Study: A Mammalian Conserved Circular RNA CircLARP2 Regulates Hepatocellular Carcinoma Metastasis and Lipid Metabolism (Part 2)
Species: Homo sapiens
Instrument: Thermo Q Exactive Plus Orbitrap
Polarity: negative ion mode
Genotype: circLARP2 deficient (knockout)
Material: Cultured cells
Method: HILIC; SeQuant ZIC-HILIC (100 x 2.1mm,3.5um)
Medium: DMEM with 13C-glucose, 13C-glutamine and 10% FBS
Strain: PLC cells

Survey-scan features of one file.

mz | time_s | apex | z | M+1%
158.978 | 32 | 2.0e6 | 1 | 3
174.956 | 33 | 2.6e6 | 1 | 3
170.833 | 33 | 1.5e6 | 1 | 6
132.868 | 33 | 1.6e6 | - | -
326.903 | 34 | 2.5e6 | 1 | 7
258.915 | 34 | 1.6e6 | - | -
394.890 | 34 | 4.7e6 | 1 | 8
462.878 | 34 | 1.2e6 | 1 | 12
598.852 | 34 | 1.1e6 | - | -
860.847 | 35 | 1.7e7 | 1 | 15
928.835 | 35 | 1.1e7 | 1 | 15
826.854 | 35 | 6.5e6 | 1 | 15
996.822 | 35 | 6.3e6 | 1 | 13
894.841 | 35 | 5.3e6 | 1 | 21
962.828 | 35 | 3.8e6 | 1 | 16
861.349 | 35 | 2.0e6 | 2 | 124
793.362 | 35 | 1.9e6 | 1 | 15
801.348 | 35 | 1.7e6 | 2 | 64
827.355 | 35 | 1.7e6 | 2 | 59
895.343 | 35 | 1.6e6 | 2 | 67
963.330 | 35 | 1.1e6 | - | -
248.960 | 35 | 1.1e8 | 1 | 5
316.947 | 35 | 1.0e8 | 1 | 6
112.985 | 35 | 9.8e7 | 1 | 2
384.935 | 35 | 7.0e7 | 1 | 7
452.922 | 35 | 6.8e7 | 1 | 8
520.910 | 35 | 6.3e7 | 1 | 10
588.897 | 35 | 5.9e7 | 1 | 10
656.885 | 35 | 3.7e7 | 1 | 11
180.973 | 35 | 3.6e7 | 1 | 3
724.872 | 35 | 2.8e7 | 1 | 14
792.860 | 35 | 2.2e7 | 1 | 14
604.871 | 35 | 1.9e7 | 1 | 12
672.859 | 35 | 1.3e7 | 1 | 11
468.896 | 35 | 1.3e7 | 1 | 7
740.846 | 35 | 1.2e7 | 1 | 13
808.834 | 35 | 9.7e6 | 1 | 17
876.821 | 35 | 8.4e6 | 1 | 17
944.809 | 35 | 6.4e6 | 1 | 17
834.841 | 35 | 5.6e6 | 1 | 23
868.834 | 35 | 5.3e6 | 1 | 26
800.847 | 35 | 5.3e6 | 1 | 21
758.866 | 35 | 5.2e6 | 1 | 19
902.828 | 35 | 4.9e6 | 1 | 28
970.815 | 35 | 4.5e6 | 1 | 24
766.853 | 35 | 4.3e6 | 1 | 18
936.822 | 35 | 4.2e6 | 1 | 23
732.859 | 35 | 3.1e6 | 1 | 23
910.814 | 35 | 2.3e6 | 1 | 29
978.802 | 35 | 2.1e6 | 1 | 34
835.343 | 35 | 1.7e6 | 2 | 75
937.323 | 35 | 1.7e6 | 2 | 57
929.336 | 35 | 1.6e6 | 2 | 108
869.336 | 35 | 1.6e6 | 2 | 84
690.878 | 35 | 1.5e6 | - | -
971.317 | 35 | 1.4e6 | 2 | 73
903.330 | 35 | 1.4e6 | 2 | 101
759.368 | 35 | 1.3e6 | 2 | 75
960.782 | 35 | 1.2e6 | - | -
952.796 | 35 | 1.2e6 | - | -
698.865 | 35 | 1.1e6 | - | -
767.354 | 35 | 1.1e6 | 2 | 72
536.884 | 35 | 1.8e7 | 1 | 9
400.909 | 35 | 8.4e6 | 1 | 7
332.922 | 35 | 6.7e6 | 1 | 6
842.827 | 35 | 3.0e6 | 1 | 20
264.934 | 35 | 3.0e6 | - | -
756.820 | 35 | 2.7e6 | - | -
688.832 | 35 | 2.6e6 | - | -
824.808 | 35 | 2.5e6 | 1 | 17
774.840 | 35 | 2.2e6 | 1 | 28
620.845 | 35 | 2.1e6 | 1 | 12
892.795 | 35 | 1.8e6 | 1 | 21
552.858 | 35 | 1.6e6 | - | -
850.816 | 35 | 1.4e6 | 1 | 19
884.808 | 35 | 1.3e6 | 1 | 16
484.870 | 35 | 1.3e6 | - | -
454.008 | 35 | 4.1e6 | - | -
521.995 | 35 | 3.5e6 | - | -
589.983 | 35 | 3.1e6 | - | -
657.971 | 35 | 2.4e6 | - | -
490.015 | 35 | 1.6e6 | - | -
793.946 | 35 | 1.4e6 | - | -
241.032 | 36 | 8.1e6 | - | -
306.919 | 36 | 6.9e6 | - | -
218.066 | 36 | 6.4e6 | - | -
228.064 | 36 | 5.2e6 | - | -
510.881 | 36 | 4.2e6 | - | -
386.021 | 36 | 4.2e6 | - | -
578.869 | 36 | 4.0e6 | - | -
442.894 | 36 | 3.8e6 | - | -
186.038 | 36 | 2.5e6 | - | -
646.856 | 36 | 2.4e6 | - | -
422.028 | 36 | 2.0e6 | - | -
354.041 | 36 | 2.0e6 | - | -
714.843 | 36 | 2.0e6 | - | -
512.878 | 36 | 1.6e6 | - | -
782.830 | 36 | 1.4e6 | - | -
198.049 | 36 | 1.3e6 | - | -
219.050 | 36 | 1.2e6 | - | -
594.842 | 36 | 1.2e6 | - | -
526.855 | 36 | 1.1e6 | - | -
580.866 | 36 | 1.1e6 | - | -
662.830 | 36 | 1.1e6 | - | -
102.957 | 36 | 7.6e6 | - | -
238.931 | 36 | 7.6e6 | - | -
104.954 | 36 | 2.9e6 | - | -
118.051 | 36 | 2.5e6 | - | -
170.944 | 36 | 2.5e6 | - | -
298.990 | 36 | 2.0e6 | - | -
225.061 | 36 | 1.6e6 | - | -
208.037 | 36 | 3.4e6 | - | -
278.829 | 36 | 2.1e6 | - | -
276.832 | 36 | 1.7e6 | - | -
280.827 | 36 | 1.2e6 | - | -
210.034 | 36 | 1.2e6 | - | -
404.879 | 36 | 1.1e6 | - | -
151.062 | 36 | 8.7e7 | - | -
168.043 | 36 | 2.4e7 | 1 | 4
150.078 | 36 | 2.0e7 | - | -
149.056 | 36 | 1.8e7 | - | -
268.801 | 36 | 1.5e7 | - | -
231.003 | 36 | 1.5e7 | - | -
133.052 | 36 | 1.4e7 | 1 | 3
209.021 | 36 | 1.4e7 | - | -
150.059 | 36 | 1.2e7 | - | -
270.798 | 36 | 9.8e6 | - | -
266.804 | 36 | 9.2e6 | - | -
215.033 | 36 | 9.1e6 | - | -
132.868 | 36 | 7.7e6 | - | -
148.052 | 36 | 6.3e6 | - | -
134.865 | 36 | 5.9e6 | - | -
173.044 | 36 | 5.7e6 | - | -
288.962 | 36 | 5.5e6 | - | -
124.007 | 36 | 5.5e6 | - | -
233.000 | 36 | 4.9e6 | - | -
211.018 | 36 | 4.6e6 | - | -
136.043 | 36 | 4.5e6 | - | -
146.046 | 36 | 4.1e6 | - | -
210.842 | 36 | 3.9e6 | - | -
152.883 | 36 | 3.8e6 | - | -
290.959 | 36 | 3.5e6 | - | -
272.795 | 36 | 3.3e6 | - | -
228.996 | 36 | 3.3e6 | - | -
207.014 | 36 | 3.1e6 | - | -
131.045 | 36 | 3.0e6 | - | -
217.029 | 36 | 3.0e6 | - | -
208.845 | 36 | 2.6e6 | - | -
105.066 | 36 | 2.4e6 | - | -
136.863 | 36 | 2.4e6 | - | -
393.908 | 36 | 2.3e6 | - | -
229.999 | 36 | 2.2e6 | - | -
208.018 | 36 | 2.1e6 | - | -
132.048 | 36 | 2.1e6 | - | -
132.068 | 36 | 2.0e6 | - | -
391.911 | 36 | 2.0e6 | - | -
336.069 | 36 | 1.9e6 | - | -
147.049 | 36 | 1.9e6 | - | -
212.839 | 36 | 1.8e6 | - | -
284.775 | 36 | 1.7e6 | - | -
346.920 | 36 | 1.7e6 | - | -
245.090 | 36 | 1.4e6 | - | -
348.917 | 36 | 1.4e6 | - | -
324.762 | 36 | 1.4e6 | - | -
273.038 | 36 | 1.4e6 | - | -
154.880 | 36 | 1.3e6 | - | -
214.048 | 36 | 1.3e6 | - | -
406.876 | 36 | 1.3e6 | - | -
325.114 | 36 | 1.2e6 | - | -
171.038 | 36 | 1.2e6 | - | -
181.966 | 36 | 1.2e6 | - | -
386.715 | 36 | 1.2e6 | - | -
130.042 | 36 | 1.1e6 | - | -
246.977 | 36 | 1.1e6 | - | -
134.037 | 36 | 1.1e6 | - | -
286.955 | 36 | 1.1e6 | - | -
227.993 | 36 | 1.1e6 | - | -
206.011 | 36 | 1.1e6 | - | -
217.058 | 36 | 1.1e6 | - | -
395.905 | 36 | 1.0e6 | - | -
106.069 | 37 | 9.0e6 | - | -
218.035 | 37 | 7.8e6 | 1 | 5
256.059 | 37 | 1.1e6 | - | -
160.061 | 37 | 2.0e6 | - | -
264.086 | 37 | 1.2e6 | - | -
430.097 | 38 | 1.4e6 | 1 | 23
351.072 | 38 | 7.0e6 | - | -
346.055 | 38 | 2.5e6 | 1 | 29
353.079 | 38 | 2.1e6 | 1 | 38
333.059 | 38 | 1.3e6 | - | -
350.069 | 38 | 1.1e6 | - | -
352.076 | 38 | 4.3e6 | - | -
330.052 | 39 | 2.8e6 | - | -
289.063 | 39 | 1.9e6 | - | -
349.065 | 39 | 1.2e6 | - | -
203.799 | 39 | 1.1e6 | - | -
272.090 | 39 | 7.7e6 | - | -
137.027 | 39 | 5.7e6 | - | -
287.065 | 39 | 4.9e6 | - | -
273.093 | 39 | 4.7e6 | - | -
194.096 | 39 | 2.8e6 | - | -
136.034 | 39 | 2.4e6 | - | -
274.097 | 39 | 2.0e6 | - | -
328.045 | 39 | 1.9e6 | - | -
192.089 | 39 | 1.9e6 | 1 | 15
285.059 | 39 | 1.7e6 | - | -
284.055 | 39 | 1.4e6 | - | -
251.089 | 39 | 1.4e6 | - | -
271.087 | 39 | 1.2e6 | - | -
137.038 | 39 | 1.1e6 | - | -
270.083 | 39 | 1.1e6 | - | -
193.815 | 39 | 6.3e6 | - | -
135.031 | 39 | 5.0e6 | - | -
267.073 | 39 | 2.8e6 | 1 | 27
286.062 | 39 | 2.0e6 | - | -
329.048 | 39 | 1.8e6 | - | -
135.021 | 39 | 1.4e6 | - | -
136.024 | 39 | 1.2e6 | - | -
308.067 | 39 | 1.2e6 | - | -
331.055 | 39 | 5.8e6 | 1 | 4
180.061 | 39 | 4.4e6 | - | -
178.054 | 39 | 3.8e6 | - | -
179.057 | 39 | 1.9e6 | - | -
177.051 | 39 | 1.3e6 | - | -
176.047 | 39 | 1.2e6 | - | -
197.808 | 40 | 1.3e8 | 1 | 2
195.811 | 40 | 1.0e8 | - | -
201.802 | 40 | 1.3e7 | - | -
326.038 | 40 | 1.2e6 | - | -
160.842 | 40 | 8.3e7 | - | -
162.839 | 40 | 7.9e7 | 1 | 3
158.846 | 40 | 4.9e6 | - | -
196.811 | 40 | 2.2e6 | - | -
174.040 | 40 | 1.7e6 | 1 | 19
621.178 | 40 | 1.6e6 | - | -
166.833 | 40 | 2.8e6 | - | -
161.842 | 40 | 2.1e6 | - | -
205.839 | 41 | 4.3e6 | - | -
207.836 | 41 | 4.2e6 | - | -
209.833 | 41 | 1.5e6 | - | -
163.847 | 41 | 1.3e6 | - | -
161.850 | 42 | 1.3e6 | - | -
272.090 | 44 | 3.7e6 | - | -
273.094 | 44 | 2.0e6 | - | -
267.073 | 44 | 1.2e6 | 1 | 28
220.814 | 44 | 1.1e6 | - | -
125.873 | 45 | 3.4e6 | - | -
127.870 | 45 | 2.1e6 | 1 | 3
255.822 | 47 | 1.1e6 | - | -
121.033 | 47 | 3.8e6 | - | -
126.881 | 52 | 1.4e6 | - | -
136.910 | 52 | 1.2e6 | - | -
180.899 | 52 | 1.1e6 | 1 | 2
218.103 | 62 | 8.4e6 | 1 | 10
190.928 | 63 | 2.7e6 | - | -
158.082 | 67 | 2.2e6 | 1 | 8
146.938 | 70 | 4.2e6 | - | -
207.931 | 72 | 1.1e6 | 1 | 4
235.926 | 76 | 1.4e6 | - | -
145.050 | 81 | 2.2e6 | 1 | 6
102.949 | 85 | 1.1e6 | - | -
172.098 | 122 | 1.3e7 | 1 | 9
159.066 | 130 | 1.2e6 | 1 | 7
186.113 | 138 | 5.7e7 | 1 | 10
254.101 | 138 | 3.6e6 | 1 | 10
125.097 | 138 | 1.2e6 | 1 | 10
195.064 | 143 | 1.1e6 | 1 | 9
173.082 | 143 | 6.1e6 | 1 | 9
261.134 | 147 | 2.2e6 | 1 | 14
200.129 | 147 | 3.8e6 | 1 | 11
171.066 | 149 | 2.2e6 | 1 | 10
187.097 | 153 | 1.3e7 | 1 | 10
209.079 | 153 | 2.7e6 | 1 | 9
138.020 | 153 | 1.9e6 | 1 | 7
214.145 | 156 | 1.1e6 | 1 | 14
145.087 | 161 | 1.3e6 | 1 | 6
365.117 | 161 | 3.1e6 | 1 | 20
192.049 | 163 | 1.6e6 | 1 | 12
201.113 | 163 | 1.2e6 | 1 | 11
305.118 | 171 | 1.6e6 | 1 | 22
231.931 | 174 | 1.2e6 | - | -
449.276 | 175 | 1.2e6 | 1 | 23
242.176 | 177 | 4.6e6 | 1 | 15
329.233 | 185 | 2.1e6 | 1 | 19
249.113 | 186 | 2.5e6 | 1 | 14
134.895 | 189 | 2.0e6 | - | -
193.087 | 190 | 1.4e6 | 1 | 14
737.191 | 191 | 1.7e6 | 1 | 40
177.092 | 192 | 1.1e6 | 1 | 11
420.250 | 193 | 2.7e6 | 1 | 24
374.245 | 193 | 2.7e6 | 1 | 23
227.048 | 196 | 4.1e6 | 1 | 11
116.928 | 201 | 2.1e7 | - | -
114.934 | 201 | 1.1e6 | - | -
117.928 | 201 | 2.3e6 | - | -
146.923 | 201 | 1.2e6 | - | -
239.129 | 206 | 2.8e6 | 1 | 15
195.139 | 206 | 1.6e6 | 1 | 13
200.859 | 207 | 2.5e6 | - | -
293.176 | 207 | 1.0e7 | 1 | 19
221.155 | 207 | 1.4e6 | 1 | 14
361.163 | 207 | 1.3e6 | 1 | 19
236.105 | 207 | 2.3e6 | 1 | 13
293.176 | 211 | 1.2e6 | 1 | 18
395.244 | 213 | 6.5e6 | 1 | 25
194.082 | 217 | 1.5e7 | 1 | 11
827.003 | 218 | 1.3e6 | 1 | 55
394.296 | 223 | 3.9e6 | 1 | 25
134.894 | 225 | 1.3e6 | - | -
266.103 | 228 | 4.2e6 | 1 | 15
269.131 | 231 | 4.3e6 | 1 | 15
311.223 | 233 | 1.1e6 | 1 | 19
360.275 | 234 | 2.3e6 | 1 | 22
277.181 | 236 | 1.2e6 | 1 | 19
233.154 | 239 | 3.2e7 | 1 | 16
277.144 | 246 | 4.4e6 | 1 | 19
422.328 | 254 | 1.7e6 | 1 | 28
315.254 | 259 | 2.9e6 | 1 | 19
221.154 | 259 | 1.8e6 | 1 | 14
192.929 | 263 | 2.2e6 | - | -
312.909 | 266 | 1.6e6 | - | -
293.212 | 266 | 1.5e6 | 1 | 22
250.145 | 267 | 3.3e6 | 1 | 13
298.145 | 267 | 2.2e6 | 1 | 20
295.228 | 267 | 1.1e6 | 1 | 21
293.212 | 275 | 1.8e6 | 1 | 23
328.904 | 275 | 1.9e6 | - | -
396.891 | 276 | 2.3e6 | - | -
174.956 | 276 | 1.9e6 | - | -
297.243 | 278 | 4.7e6 | 1 | 20
541.325 | 280 | 5.9e6 | 1 | 26
538.315 | 280 | 4.0e6 | 1 | 29
551.359 | 280 | 1.3e6 | 1 | 47
549.352 | 280 | 1.1e6 | - | -
523.336 | 281 | 1.1e6 | 1 | 44
515.309 | 281 | 1.3e6 | 1 | 26
525.343 | 281 | 1.1e6 | 1 | 24
265.148 | 282 | 9.4e6 | 1 | 12
295.228 | 283 | 1.4e6 | 1 | 19
450.263 | 285 | 2.7e6 | 1 | 27
453.273 | 285 | 1.3e6 | 1 | 29
311.202 | 286 | 8.3e6 | 1 | 22
222.841 | 287 | 2.1e6 | - | -
297.243 | 289 | 4.8e6 | 1 | 20
295.228 | 289 | 3.5e6 | 1 | 22
524.278 | 289 | 2.2e6 | 1 | 38
527.288 | 289 | 1.3e6 | 1 | 35
541.325 | 290 | 6.7e6 | 1 | 26
538.315 | 290 | 4.0e6 | 1 | 29
588.331 | 290 | 2.2e6 | 1 | 36
591.341 | 290 | 2.0e6 | 1 | 27
551.359 | 290 | 1.3e6 | 1 | 46
549.352 | 290 | 1.2e6 | - | -
553.365 | 290 | 1.1e6 | 1 | 26
347.171 | 290 | 6.9e6 | 1 | 16
301.166 | 290 | 2.6e6 | 1 | 11
453.273 | 293 | 3.1e6 | 1 | 29
567.341 | 293 | 2.9e6 | 1 | 26
564.331 | 293 | 2.3e6 | 1 | 30
450.262 | 294 | 4.7e6 | 1 | 29
500.278 | 294 | 1.2e7 | 1 | 32
503.288 | 294 | 5.4e6 | 1 | 32
568.266 | 294 | 1.7e6 | 1 | 34
524.278 | 295 | 3.5e6 | 1 | 39
295.228 | 296 | 2.1e6 | 1 | 19
527.288 | 296 | 1.8e6 | 1 | 38
356.187 | 298 | 3.4e6 | 1 | 23
476.278 | 298 | 1.9e6 | 1 | 27
591.341 | 298 | 1.8e6 | 1 | 28
588.331 | 298 | 1.6e6 | 1 | 29
479.288 | 298 | 1.0e6 | 1 | 26
500.278 | 302 | 1.7e7 | 1 | 36
503.288 | 302 | 6.8e6 | 1 | 36
568.266 | 302 | 2.5e6 | 1 | 37
567.341 | 302 | 1.9e6 | 1 | 28
564.331 | 302 | 1.4e6 | 1 | 33
476.278 | 307 | 3.1e6 | 1 | 30
479.288 | 307 | 1.7e6 | 1 | 30
299.259 | 307 | 1.4e6 | 1 | 21
198.931 | 308 | 2.0e6 | - | -
284.877 | 309 | 2.1e6 | - | -
555.341 | 312 | 1.2e6 | 1 | 25
311.169 | 314 | 2.1e6 | - | -
464.278 | 316 | 1.0e6 | 1 | 26
356.187 | 317 | 4.1e6 | 1 | 22
548.357 | 317 | 1.5e6 | - | -
543.341 | 318 | 5.3e6 | 1 | 31
540.331 | 318 | 5.2e6 | 1 | 31
553.374 | 318 | 3.8e6 | 1 | 42
555.381 | 318 | 3.0e6 | 1 | 25
551.368 | 318 | 2.9e6 | - | -
552.371 | 318 | 2.3e6 | - | -
550.364 | 318 | 2.3e6 | - | -
549.361 | 318 | 2.0e6 | - | -
297.243 | 318 | 2.0e6 | 1 | 18
557.387 | 318 | 1.5e6 | 1 | 15
353.200 | 319 | 1.3e6 | - | -
112.985 | 320 | 7.9e6 | 1 | 3
248.960 | 320 | 4.6e6 | - | -
452.923 | 320 | 1.4e6 | - | -
